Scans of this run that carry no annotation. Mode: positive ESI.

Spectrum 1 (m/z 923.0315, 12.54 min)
245.9384 132
247.9317 269
299.9254 90
321.9305 284
341.9354 92
453.9547 180
545.9517 114
563.9642 111
565.9655 293
566.9678 115
677.9792 655
678.9755 139
789.9899 999
790.9852 144

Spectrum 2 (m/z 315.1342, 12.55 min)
105.0334 136
149.0598 999
150.0632 129

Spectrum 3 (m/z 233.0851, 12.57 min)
105.0323 999
158.9270 250
160.9658 171
163.0315 131
186.9244 138
188.9258 138
190.9634 158
194.9161 164
207.0295 302
211.9359 164
215.0079 131
218.0456 237
218.0689 177
219.9745 250

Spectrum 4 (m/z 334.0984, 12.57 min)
105.0315 54
106.0372 48
109.0666 24
120.0767 32
123.0567 23
131.9735 20
133.0885 26
149.0595 999
150.0620 228
151.0892 21
266.9447 23
271.8989 26
334.0971 40

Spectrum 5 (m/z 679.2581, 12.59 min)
337.1053 567
338.1103 219
339.1009 41
365.1371 999
366.1412 197
370.8229 45
405.0098 46
433.0408 45
439.7037 50
442.7484 83
505.4925 43
514.8679 41
602.9905 66
619.2577 51

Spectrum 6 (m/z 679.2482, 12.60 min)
308.8091 57
337.0493 54
337.1042 465
338.1037 93
363.3549 48
365.0349 36
365.1373 999
365.4405 40
366.1401 309
367.1437 123
372.3055 44
508.0602 45
522.2739 45
586.0961 44

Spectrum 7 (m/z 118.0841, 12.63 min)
94.9400 48
112.0247 102
118.0858 999

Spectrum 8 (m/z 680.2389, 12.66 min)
163.0772 68
220.9614 43
296.0349 59
337.1007 787
338.1037 108
365.0195 68
365.0535 59
365.0898 127
365.1361 999
366.1370 202
497.2812 62
548.8951 51
616.7638 53
637.4932 55

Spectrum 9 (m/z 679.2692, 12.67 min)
244.8913 42
251.1213 28
337.1028 599
338.1019 42
364.1116 30
365.1366 999
366.1394 190
467.0198 36
559.5184 30
566.8565 33
576.8104 29
586.7592 38
628.2780 28
659.5559 35

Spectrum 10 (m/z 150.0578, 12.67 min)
105.0328 999
122.0194 123
126.9717 142
128.0172 148
135.1065 284
146.0343 105

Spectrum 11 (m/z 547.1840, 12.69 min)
119.0015 103
207.0960 58
233.0784 237
337.1031 999
338.1053 184
339.1042 60
339.2259 58
409.0534 58
438.7024 56
502.1162 69
523.0115 63
526.9869 116
532.9661 65
538.4895 69

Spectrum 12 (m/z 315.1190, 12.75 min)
105.0346 124
149.0149 22
149.0596 999
150.0623 102

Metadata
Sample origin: Homo sapiens
Instrument: maXis
Study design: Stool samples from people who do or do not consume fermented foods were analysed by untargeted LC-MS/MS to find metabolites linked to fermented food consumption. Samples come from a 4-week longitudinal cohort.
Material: feces
Title: Danone fermentation study
